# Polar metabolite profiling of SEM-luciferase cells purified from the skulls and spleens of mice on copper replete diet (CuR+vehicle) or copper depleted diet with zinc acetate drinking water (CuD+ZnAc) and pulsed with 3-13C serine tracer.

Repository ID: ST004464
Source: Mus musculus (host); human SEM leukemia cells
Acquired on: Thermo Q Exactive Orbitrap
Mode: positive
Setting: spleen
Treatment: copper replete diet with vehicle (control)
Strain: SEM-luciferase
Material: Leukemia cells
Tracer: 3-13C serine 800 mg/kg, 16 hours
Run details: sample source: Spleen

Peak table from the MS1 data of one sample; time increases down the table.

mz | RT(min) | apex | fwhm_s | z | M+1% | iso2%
263.080 | 12.27 | 7.2e4 | 9 | - | - | -
171.076 | 12.27 | 5.5e4 | 29 | - | - | -
166.049 | 12.27 | 5.2e4 | 14 | - | - | -
236.160 | 12.29 | 7.6e4 | 32 | - | - | -
178.158 | 12.29 | 6.6e4 | 73 | - | - | -
127.072 | 12.29 | 5.9e4 | 12 | - | - | -
165.113 | 12.29 | 5.8e4 | 31 | - | - | -
118.081 | 12.31 | 8.7e4 | 34 | - | - | -
397.376 | 12.31 | 8.3e4 | 233 | - | - | -
136.075 | 12.31 | 6.7e4 | 39 | - | - | -
429.000 | 12.31 | 6.6e4 | 12 | - | - | -
439.357 | 12.31 | 5.0e4 | 5 | - | - | -
338.144 | 12.31 | 4.9e4 | 9 | - | - | -
709.484 | 12.33 | 8.1e4 | 52 | - | - | -
356.151 | 12.33 | 5.5e4 | 18 | - | - | -
189.159 | 12.35 | 3.3e5 | 23 | - | - | -
712.188 | 12.35 | 8.7e4 | 22 | - | - | -
221.000 | 12.35 | 6.4e4 | 36 | - | - | -
367.032 | 12.35 | 5.2e4 | 16 | - | - | -
226.068 | 12.35 | 4.8e4 | 9 | - | - | -
167.081 | 12.37 | 6.7e4 | 22 | - | - | -
324.045 | 12.37 | 5.7e4 | 12 | - | - | -
121.028 | 12.37 | 5.3e4 | 28 | - | - | -
369.231 | 12.39 | 1.3e5 | 27 | - | - | -
140.106 | 12.39 | 5.5e4 | 9 | - | - | -
243.201 | 12.39 | 4.9e4 | 14 | - | - | -
95.060 | 12.41 | 5.4e4 | 8 | - | - | -
164.143 | 12.41 | 5.1e4 | 13 | - | - | -
180.894 | 12.43 | 6.8e4 | 78 | - | - | -
228.155 | 12.43 | 5.6e4 | 5 | - | - | -
424.079 | 12.45 | 8.1e4 | 9 | - | - | -
184.107 | 12.45 | 6.9e4 | 36 | - | - | -
208.095 | 12.45 | 5.2e4 | 20 | - | - | -
409.037 | 12.48 | 7.7e4 | 11 | - | - | -
152.106 | 12.48 | 7.5e4 | 270 | - | - | -
183.039 | 12.48 | 6.4e4 | 33 | - | - | -
142.049 | 12.48 | 6.2e4 | 12 | - | - | -
476.277 | 12.48 | 6.0e4 | 41 | - | - | -
168.101 | 12.48 | 5.6e4 | 36 | - | - | -
238.085 | 12.48 | 5.6e4 | 29 | - | - | -
199.216 | 12.48 | 5.4e4 | 18 | - | - | -
483.379 | 12.48 | 4.8e4 | 11 | - | - | -
71.939 | 12.48 | 4.7e4 | 6 | - | - | -
256.148 | 12.48 | 4.5e4 | 8 | - | - | -
498.079 | 12.50 | 4.6e4 | 12 | - | - | -
128.106 | 12.52 | 6.2e4 | 45 | - | - | -
736.510 | 12.52 | 4.9e4 | 15 | - | - | -
238.139 | 12.52 | 4.9e4 | 6 | - | - | -
226.068 | 12.52 | 4.7e4 | 13 | - | - | -
710.477 | 12.54 | 9.1e4 | 19 | - | - | -
333.286 | 12.54 | 6.9e4 | 12 | - | - | -
123.091 | 12.54 | 5.6e4 | 29 | - | - | -
126.066 | 12.54 | 5.3e4 | 29 | - | - | -
207.122 | 12.54 | 5.2e4 | 16 | - | - | -
254.169 | 12.54 | 5.0e4 | 18 | - | - | -
371.271 | 12.54 | 4.9e4 | 14 | - | - | -
145.985 | 12.54 | 4.9e4 | 20 | - | - | -
446.069 | 12.56 | 1.1e5 | 13 | - | - | -
118.081 | 12.56 | 1.0e5 | 21 | - | - | -
988.625 | 12.56 | 9.7e4 | 25 | - | - | -
621.661 | 12.56 | 8.5e4 | 9 | - | - | -
101.115 | 12.56 | 7.1e4 | 29 | - | - | -
184.943 | 12.56 | 7.1e4 | 19 | - | - | -
470.085 | 12.56 | 6.3e4 | 36 | - | - | -
230.135 | 12.56 | 5.8e4 | 21 | - | - | -
225.193 | 12.56 | 5.6e4 | 15 | - | - | -
181.158 | 12.56 | 5.5e4 | 14 | - | - | -
200.091 | 12.56 | 5.4e4 | 11 | - | - | -
71.939 | 12.56 | 4.5e4 | 7 | - | - | -
208.131 | 12.58 | 6.8e4 | 86 | - | - | -
140.106 | 12.58 | 6.2e4 | 11 | - | - | -
182.117 | 12.58 | 5.8e4 | 7 | - | - | -
121.039 | 12.58 | 5.8e4 | 14 | - | - | -
428.059 | 12.60 | 8.9e4 | 34 | - | - | -
354.211 | 12.60 | 4.8e4 | 14 | - | - | -
386.073 | 12.62 | 1.1e5 | 15 | - | - | -
415.367 | 12.62 | 7.1e4 | 35 | - | - | -
112.112 | 12.62 | 5.5e4 | 9 | - | - | -
257.216 | 12.62 | 5.4e4 | 19 | - | - | -
219.054 | 12.62 | 4.6e4 | 13 | - | - | -
162.961 | 12.64 | 6.6e4 | 20 | - | - | -
76.075 | 12.64 | 4.8e4 | 18 | - | - | -
445.310 | 12.64 | 4.7e4 | 18 | - | - | -
416.326 | 12.66 | 5.4e4 | 34 | - | - | -
115.086 | 12.68 | 1.6e5 | 29 | - | - | -
386.143 | 12.68 | 8.3e4 | 179 | - | - | -
267.076 | 12.68 | 6.6e4 | 20 | - | - | -
796.511 | 12.68 | 4.9e4 | 9 | - | - | -
147.091 | 12.68 | 4.6e4 | 9 | - | - | -
133.097 | 12.70 | 4.2e5 | 25 | - | - | -
191.138 | 12.70 | 2.4e5 | 20 | - | - | -
119.085 | 12.70 | 2.0e5 | 29 | - | - | -
114.115 | 12.70 | 6.9e4 | 94 | - | - | -
363.039 | 12.70 | 6.5e4 | 12 | - | - | -
121.028 | 12.70 | 6.1e4 | 68 | - | - | -
421.313 | 12.70 | 5.5e4 | 46 | - | - | -
339.040 | 12.70 | 5.0e4 | 6 | - | - | -
155.044 | 12.72 | 5.8e4 | 27 | - | - | -
70.065 | 12.72 | 5.7e4 | 29 | - | - | -
187.199 | 12.74 | 5.3e4 | 19 | - | - | -
250.032 | 12.76 | 1.2e5 | 18 | - | - | -
621.285 | 12.76 | 1.2e5 | 19 | - | - | -
194.080 | 12.76 | 6.2e4 | 35 | - | - | -
446.359 | 12.76 | 5.7e4 | 22 | - | - | -
71.939 | 12.76 | 5.0e4 | 28 | - | - | -
382.111 | 12.78 | 1.4e5 | 205 | - | - | -
545.932 | 12.78 | 1.1e5 | 20 | - | - | -
356.151 | 12.78 | 6.4e4 | 59 | - | - | -
119.039 | 12.78 | 6.1e4 | 7 | - | - | -
207.122 | 12.78 | 5.3e4 | 13 | - | - | -
520.299 | 12.78 | 5.0e4 | 6 | - | - | -
305.130 | 12.78 | 4.7e4 | 12 | - | - | -
254.169 | 12.78 | 4.5e4 | 8 | - | - | -
404.987 | 12.80 | 8.0e4 | 18 | - | - | -
598.034 | 12.80 | 8.0e4 | 8 | - | - | -
512.383 | 12.80 | 6.0e4 | 46 | - | - | -
150.054 | 12.80 | 5.5e4 | 22 | - | - | -
254.205 | 12.80 | 5.3e4 | 38 | - | - | -
545.947 | 12.82 | 1.8e5 | 15 | - | - | -
586.960 | 12.82 | 1.2e5 | 21 | - | - | -
288.218 | 12.82 | 7.0e4 | 74 | - | - | -
424.330 | 12.82 | 5.9e4 | 9 | - | - | -
196.132 | 12.82 | 5.8e4 | 33 | - | - | -
484.946 | 12.82 | 5.5e4 | 9 | - | - | -
143.044 | 12.82 | 4.8e4 | 12 | - | - | -
195.185 | 12.82 | 4.5e4 | 13 | - | - | -
162.091 | 12.84 | 6.7e4 | 140 | - | - | -
165.113 | 12.84 | 6.5e4 | 157 | - | - | -
124.075 | 12.84 | 5.4e4 | 53 | - | - | -
166.097 | 12.84 | 5.3e4 | 18 | - | - | -
221.014 | 12.84 | 5.1e4 | 9 | - | - | -
563.944 | 12.86 | 1.7e5 | 20 | 1 | 34 | -
621.536 | 12.86 | 1.0e5 | 48 | - | - | -
152.056 | 12.86 | 9.2e4 | 38 | - | - | -
343.243 | 12.86 | 7.1e4 | 126 | - | - | -
258.162 | 12.86 | 6.2e4 | 58 | - | - | -
143.081 | 12.86 | 6.0e4 | 31 | - | - | -
356.263 | 12.86 | 5.6e4 | 55 | - | - | -
392.985 | 12.88 | 1.5e5 | 20 | - | - | -
189.134 | 12.88 | 9.8e4 | 24 | - | - | -
490.942 | 12.88 | 7.2e4 | 13 | - | - | -
464.344 | 12.88 | 6.9e4 | 51 | - | - | -
333.286 | 12.88 | 6.7e4 | 16 | - | - | -
127.072 | 12.88 | 5.9e4 | 49 | - | - | -
562.960 | 12.88 | 5.7e4 | 9 | - | - | -
377.307 | 12.88 | 4.9e4 | 9 | - | - | -
118.091 | 12.90 | 4.8e4 | 12 | - | - | -
371.003 | 12.92 | 5.5e5 | 19 | 1 | 12 | -
119.085 | 12.92 | 1.8e5 | 11 | - | - | -
307.065 | 12.92 | 1.1e5 | 16 | - | - | -
364.049 | 12.92 | 8.7e4 | 44 | - | - | -
238.176 | 12.92 | 6.9e4 | 91 | - | - | -
446.360 | 12.92 | 6.2e4 | 27 | - | - | -
256.148 | 12.92 | 5.9e4 | 16 | - | - | -
604.970 | 12.92 | 5.9e4 | 16 | - | - | -
331.016 | 12.94 | 2.0e5 | 14 | - | - | -
118.082 | 12.94 | 9.4e4 | 39 | - | - | -
430.268 | 12.94 | 5.5e4 | 41 | - | - | -
386.977 | 12.95 | 5.4e4 | 9 | - | - | -
137.096 | 12.95 | 5.2e4 | 6 | - | - | -
180.174 | 12.95 | 5.2e4 | 7 | - | - | -
444.006 | 12.97 | 7.9e4 | 46 | - | - | -
828.227 | 12.97 | 5.7e4 | 9 | - | - | -
215.228 | 12.97 | 4.6e4 | 9 | - | - | -
208.095 | 12.99 | 6.4e4 | 15 | - | - | -
169.133 | 12.99 | 5.5e4 | 75 | - | - | -
416.326 | 12.99 | 5.3e4 | 53 | - | - | -
238.139 | 12.99 | 5.3e4 | 21 | - | - | -
184.096 | 12.99 | 5.0e4 | 13 | - | - | -
337.198 | 13.01 | 6.0e4 | 42 | - | - | -
709.484 | 13.01 | 5.7e4 | 20 | - | - | -
280.181 | 13.01 | 4.7e4 | 21 | - | - | -
174.112 | 13.01 | 4.5e4 | 7 | - | - | -
137.070 | 13.05 | 1.4e5 | 98 | - | - | -
120.090 | 13.05 | 7.2e4 | 244 | - | - | -
144.101 | 13.05 | 7.0e4 | 149 | - | - | -
220.130 | 13.05 | 5.4e4 | 26 | - | - | -
225.193 | 13.05 | 4.9e4 | 11 | - | - | -
161.128 | 13.07 | 3.3e5 | 21 | - | - | -
118.082 | 13.07 | 9.7e4 | 29 | - | - | -
172.981 | 13.07 | 9.0e4 | 20 | - | - | -
519.227 | 13.07 | 7.0e4 | 35 | - | - | -
337.315 | 13.07 | 5.2e4 | 13 | - | - | -
361.021 | 13.09 | 5.9e4 | 11 | - | - | -
152.034 | 13.09 | 5.5e4 | 35 | - | - | -
365.087 | 13.09 | 5.1e4 | 19 | - | - | -
180.108 | 13.09 | 5.0e4 | 7 | - | - | -
166.049 | 13.09 | 4.5e4 | 11 | - | - | -
181.060 | 13.11 | 5.2e4 | 18 | - | - | -
350.289 | 13.13 | 6.7e4 | 12 | - | - | -
172.140 | 13.13 | 6.7e4 | 115 | - | - | -
476.277 | 13.13 | 6.5e4 | 37 | - | - | -
221.000 | 13.13 | 5.2e4 | 22 | - | - | -
95.060 | 13.13 | 5.0e4 | 20 | - | - | -
285.196 | 13.13 | 4.6e4 | 11 | - | - | -
710.331 | 13.15 | 1.1e5 | 18 | - | - | -
309.215 | 13.15 | 6.4e4 | 108 | - | - | -
204.911 | 13.17 | 5.5e4 | 24 | - | - | -
424.329 | 13.17 | 4.8e4 | 12 | - | - | -
206.065 | 13.17 | 4.7e4 | 8 | - | - | -
168.101 | 13.17 | 4.5e4 | 13 | - | - | -
520.300 | 13.17 | 4.4e4 | 15 | - | - | -
316.209 | 13.19 | 5.2e4 | 14 | - | - | -
162.008 | 13.21 | 1.6e5 | 131 | - | - | -
187.199 | 13.21 | 6.1e4 | 25 | - | - | -
254.169 | 13.21 | 4.8e4 | 9 | - | - | -
118.082 | 13.23 | 1.1e5 | 26 | - | - | -
208.095 | 13.23 | 6.4e4 | 18 | - | - | -
280.181 | 13.23 | 6.0e4 | 13 | - | - | -
163.075 | 13.23 | 5.8e4 | 20 | - | - | -
181.033 | 13.25 | 8.9e4 | 110 | - | - | -
238.085 | 13.25 | 7.1e4 | 21 | - | - | -
252.153 | 13.25 | 5.2e4 | 33 | - | - | -
193.143 | 13.25 | 5.1e4 | 5 | - | - | -
368.079 | 13.27 | 9.7e4 | 118 | - | - | -
216.156 | 13.27 | 6.4e4 | 60 | - | - | -
415.367 | 13.27 | 5.7e4 | 25 | - | - | -
234.978 | 13.29 | 1.3e5 | 21 | - | - | -
184.096 | 13.29 | 6.1e4 | 18 | - | - | -
256.958 | 13.29 | 6.0e4 | 21 | - | - | -
220.130 | 13.29 | 5.0e4 | 15 | - | - | -
371.271 | 13.31 | 5.0e4 | 11 | - | - | -
283.181 | 13.31 | 4.8e4 | 24 | - | - | -
74.098 | 13.31 | 4.4e4 | 9 | - | - | -
828.226 | 13.33 | 1.0e5 | 7 | - | - | -
658.476 | 13.33 | 6.7e4 | 74 | - | - | -
307.256 | 13.33 | 5.0e4 | 13 | - | - | -
150.091 | 13.33 | 4.8e4 | 13 | - | - | -
712.187 | 13.35 | 7.9e4 | 9 | - | - | -
137.107 | 13.35 | 5.4e4 | 33 | - | - | -
164.006 | 13.37 | 7.6e4 | 116 | - | - | -
173.136 | 13.37 | 6.5e4 | 84 | - | - | -
316.210 | 13.37 | 5.7e4 | 12 | - | - | -
171.076 | 13.37 | 5.6e4 | 38 | - | - | -
195.185 | 13.37 | 5.5e4 | 20 | - | - | -
158.190 | 13.37 | 5.3e4 | 8 | - | - | -
830.427 | 13.37 | 5.3e4 | 31 | - | - | -
313.248 | 13.37 | 5.0e4 | 8 | - | - | -
200.091 | 13.37 | 4.7e4 | 8 | - | - | -
145.133 | 13.39 | 5.3e4 | 28 | - | - | -
377.307 | 13.39 | 4.7e4 | 13 | - | - | -
179.034 | 13.41 | 2.0e5 | 88 | - | - | -
285.196 | 13.41 | 6.3e4 | 38 | - | - | -
796.510 | 13.41 | 5.5e4 | 31 | - | - | -
238.139 | 13.41 | 4.6e4 | 14 | - | - | -
199.216 | 13.41 | 4.4e4 | 31 | - | - | -
118.081 | 13.43 | 1.0e5 | 35 | - | - | -
333.286 | 13.43 | 6.5e4 | 33 | - | - | -
280.181 | 13.43 | 4.9e4 | 9 | - | - | -
228.155 | 13.43 | 4.5e4 | 8 | - | - | -
117.113 | 13.45 | 1.4e5 | 164 | - | - | -
312.264 | 13.45 | 9.1e4 | 269 | - | - | -
241.150 | 13.45 | 5.7e4 | 22 | - | - | -
189.178 | 13.47 | 1.5e5 | 201 | - | - | -
254.205 | 13.47 | 6.0e4 | 32 | - | - | -
140.106 | 13.47 | 5.3e4 | 51 | - | - | -
299.246 | 13.47 | 4.6e4 | 22 | - | - | -
512.383 | 13.48 | 6.3e4 | 29 | - | - | -
143.081 | 13.48 | 5.3e4 | 14 | - | - | -
236.124 | 13.48 | 5.1e4 | 11 | - | - | -
283.069 | 13.48 | 4.8e4 | 9 | - | - | -
461.181 | 13.50 | 6.7e4 | 41 | - | - | -
240.191 | 13.52 | 6.3e4 | 79 | - | - | -
243.053 | 13.52 | 5.5e4 | 44 | - | - | -
124.075 | 13.52 | 5.2e4 | 29 | - | - | -
459.048 | 13.54 | 6.6e4 | 44 | - | - | -
288.218 | 13.54 | 6.3e4 | 67 | - | - | -
301.273 | 13.54 | 6.1e4 | 42 | - | - | -
221.014 | 13.54 | 6.1e4 | 34 | - | - | -
183.039 | 13.54 | 5.6e4 | 58 | - | - | -
350.289 | 13.54 | 5.5e4 | 14 | - | - | -
164.143 | 13.54 | 5.5e4 | 27 | - | - | -
464.345 | 13.54 | 4.9e4 | 9 | - | - | -
503.034 | 13.54 | 4.7e4 | 14 | - | - | -
150.054 | 13.56 | 6.7e4 | 16 | - | - | -
712.045 | 13.56 | 5.5e4 | 9 | - | - | -
70.065 | 13.56 | 5.0e4 | 29 | - | - | -
360.016 | 13.58 | 5.4e5 | 11 | 1 | 17 | -
463.978 | 13.58 | 1.4e5 | 14 | - | - | -
286.046 | 13.58 | 1.3e5 | 15 | - | - | -
169.133 | 13.58 | 5.1e4 | 16 | - | - | -
366.022 | 13.60 | 4.3e5 | 14 | 1 | 16 | -
276.062 | 13.60 | 2.1e5 | 14 | - | - | -
194.044 | 13.60 | 1.9e5 | 11 | - | - | -
665.094 | 13.60 | 1.7e5 | 8 | - | - | -
388.003 | 13.60 | 1.6e5 | 14 | - | - | -
246.175 | 13.60 | 1.4e5 | 21 | - | - | -
380.111 | 13.60 | 9.9e4 | 9 | - | - | -
381.995 | 13.60 | 7.4e4 | 8 | - | - | -
430.267 | 13.60 | 6.7e4 | 18 | - | - | -
176.055 | 13.60 | 6.2e4 | 52 | - | - | -
121.039 | 13.60 | 6.1e4 | 66 | - | - | -
229.175 | 13.60 | 6.1e4 | 12 | - | - | -
224.088 | 13.60 | 5.6e4 | 26 | - | - | -
254.169 | 13.60 | 5.5e4 | 13 | - | - | -
236.160 | 13.60 | 5.4e4 | 53 | - | - | -
194.080 | 13.60 | 5.3e4 | 18 | - | - | -
212.053 | 13.62 | 1.5e5 | 12 | - | - | -
258.053 | 13.62 | 1.2e5 | 12 | - | - | -
161.095 | 13.62 | 5.8e4 | 29 | - | - | -
419.059 | 13.64 | 1.6e5 | 70 | - | - | -
485.960 | 13.64 | 6.1e4 | 7 | - | - | -
519.227 | 13.64 | 5.8e4 | 13 | - | - | -
225.193 | 13.64 | 5.8e4 | 25 | - | - | -
409.982 | 13.64 | 4.9e4 | 9 | - | - | -
178.158 | 13.66 | 5.4e4 | 19 | - | - | -
714.944 | 13.72 | 1.7e5 | 31 | - | - | -
481.053 | 13.72 | 7.3e4 | 15 | - | - | -
476.277 | 13.72 | 5.9e4 | 12 | - | - | -
212.126 | 13.72 | 5.4e4 | 19 | - | - | -
714.777 | 13.74 | 2.3e5 | 8 | - | - | -
129.102 | 13.74 | 8.9e4 | 44 | - | - | -
324.276 | 13.74 | 6.0e4 | 11 | - | - | -
193.143 | 13.74 | 5.4e4 | 8 | - | - | -
101.107 | 13.74 | 5.0e4 | 19 | - | - | -
187.199 | 13.74 | 4.9e4 | 11 | - | - | -
714.442 | 13.76 | 1.1e5 | 45 | - | - | -
709.759 | 13.76 | 8.4e4 | 24 | - | - | -
127.072 | 13.76 | 5.2e4 | 18 | - | - | -
97.076 | 13.76 | 4.9e4 | 20 | - | - | -
421.313 | 13.80 | 4.6e4 | 15 | - | - | -
148.116 | 13.82 | 1.7e5 | 24 | - | - | -
779.670 | 13.82 | 1.4e5 | 22 | - | - | -
189.195 | 13.82 | 6.2e4 | 49 | - | - | -
714.693 | 13.84 | 2.4e5 | 12 | - | - | -
779.761 | 13.84 | 1.5e5 | 8 | - | - | -
779.488 | 13.84 | 1.2e5 | 25 | - | - | -
118.082 | 13.84 | 1.0e5 | 34 | - | - | -
709.902 | 13.84 | 9.9e4 | 17 | - | - | -
221.014 | 13.84 | 5.9e4 | 31 | - | - | -
169.094 | 13.84 | 5.8e4 | 14 | - | - | -
180.108 | 13.84 | 5.8e4 | 25 | - | - | -
199.216 | 13.84 | 4.5e4 | 13 | - | - | -
710.330 | 13.86 | 6.7e4 | 6 | - | - | -
202.107 | 13.86 | 5.4e4 | 13 | - | - | -
154.129 | 13.86 | 4.9e4 | 12 | - | - | -
123.091 | 13.86 | 4.8e4 | 12 | - | - | -
137.096 | 13.86 | 4.5e4 | 20 | - | - | -
136.100 | 13.88 | 7.2e4 | 22 | - | - | -
177.108 | 13.88 | 7.0e4 | 18 | - | - | -
90.094 | 13.88 | 6.2e4 | 22 | - | - | -
208.131 | 13.88 | 5.6e4 | 7 | - | - | -
143.081 | 13.88 | 5.4e4 | 19 | - | - | -
714.610 | 13.90 | 2.1e5 | 39 | - | - | -
714.526 | 13.90 | 1.8e5 | 21 | 3 | 98 | -
154.123 | 13.90 | 1.6e5 | 26 | - | - | -
779.397 | 13.90 | 1.5e5 | 14 | - | - | -
199.090 | 13.90 | 8.6e4 | 21 | - | - | -
191.076 | 13.90 | 8.3e4 | 24 | - | - | -
238.085 | 13.90 | 5.7e4 | 18 | - | - | -
208.059 | 13.90 | 5.3e4 | 8 | - | - | -
257.216 | 13.90 | 5.3e4 | 20 | - | - | -
200.091 | 13.90 | 4.8e4 | 14 | - | - | -
226.141 | 13.90 | 4.6e4 | 14 | - | - | -
658.475 | 13.90 | 4.6e4 | 13 | - | - | -
152.056 | 13.90 | 4.5e4 | 13 | - | - | -
84.080 | 13.92 | 1.3e5 | 28 | - | - | -
228.155 | 13.92 | 5.9e4 | 15 | - | - | -
237.159 | 13.92 | 4.8e4 | 9 | - | - | -
184.096 | 13.94 | 4.4e4 | 9 | - | - | -
779.852 | 13.96 | 6.7e4 | 20 | - | - | -
366.048 | 13.98 | 3.5e5 | 20 | 1 | 14 | -
371.003 | 13.98 | 1.3e5 | 19 | - | - | -
257.227 | 13.98 | 6.5e4 | 24 | - | - | -
324.276 | 13.98 | 5.7e4 | 11 | - | - | -
779.578 | 14.00 | 1.6e5 | 21 | - | - | -
349.024 | 14.00 | 1.1e5 | 20 | - | - | -
166.097 | 14.00 | 6.3e4 | 48 | - | - | -
173.116 | 14.00 | 5.4e4 | 11 | - | - | -
382.323 | 14.00 | 4.6e4 | 6 | - | - | -
715.027 | 14.01 | 1.0e5 | 35 | - | - | -
307.255 | 14.03 | 4.6e4 | 24 | - | - | -
118.081 | 14.05 | 1.1e5 | 32 | - | - | -
392.984 | 14.05 | 6.7e4 | 13 | - | - | -
281.020 | 14.05 | 6.4e4 | 11 | - | - | -
169.133 | 14.05 | 4.9e4 | 20 | - | - | -
160.075 | 14.07 | 1.1e5 | 88 | - | - | -
401.011 | 14.07 | 4.7e4 | 9 | - | - | -
183.039 | 14.09 | 5.0e4 | 13 | - | - | -
164.070 | 14.09 | 4.8e4 | 17 | - | - | -
337.198 | 14.11 | 6.1e4 | 19 | - | - | -
182.077 | 14.11 | 5.8e4 | 37 | - | - | -
252.153 | 14.11 | 5.8e4 | 11 | - | - | -
121.101 | 14.11 | 5.1e4 | 25 | - | - | -
145.133 | 14.11 | 4.9e4 | 15 | - | - | -
187.199 | 14.11 | 4.7e4 | 24 | - | - | -
512.383 | 14.13 | 5.6e4 | 35 | - | - | -
171.076 | 14.13 | 4.9e4 | 24 | - | - | -
140.106 | 14.15 | 6.8e4 | 22 | - | - | -
221.000 | 14.15 | 6.4e4 | 27 | - | - | -
225.193 | 14.15 | 5.5e4 | 85 | - | - | -
238.139 | 14.17 | 5.3e4 | 18 | - | - | -
421.313 | 14.19 | 6.5e4 | 12 | - | - | -
169.085 | 14.19 | 4.7e4 | 8 | - | - | -
157.169 | 14.21 | 2.5e5 | 180 | - | - | -
163.075 | 14.21 | 6.4e4 | 52 | - | - | -
174.112 | 14.21 | 6.0e4 | 61 | - | - | -
209.011 | 14.21 | 4.7e4 | 7 | - | - | -
560.076 | 14.23 | 7.1e4 | 18 | - | - | -
224.088 | 14.23 | 5.9e4 | 57 | - | - | -
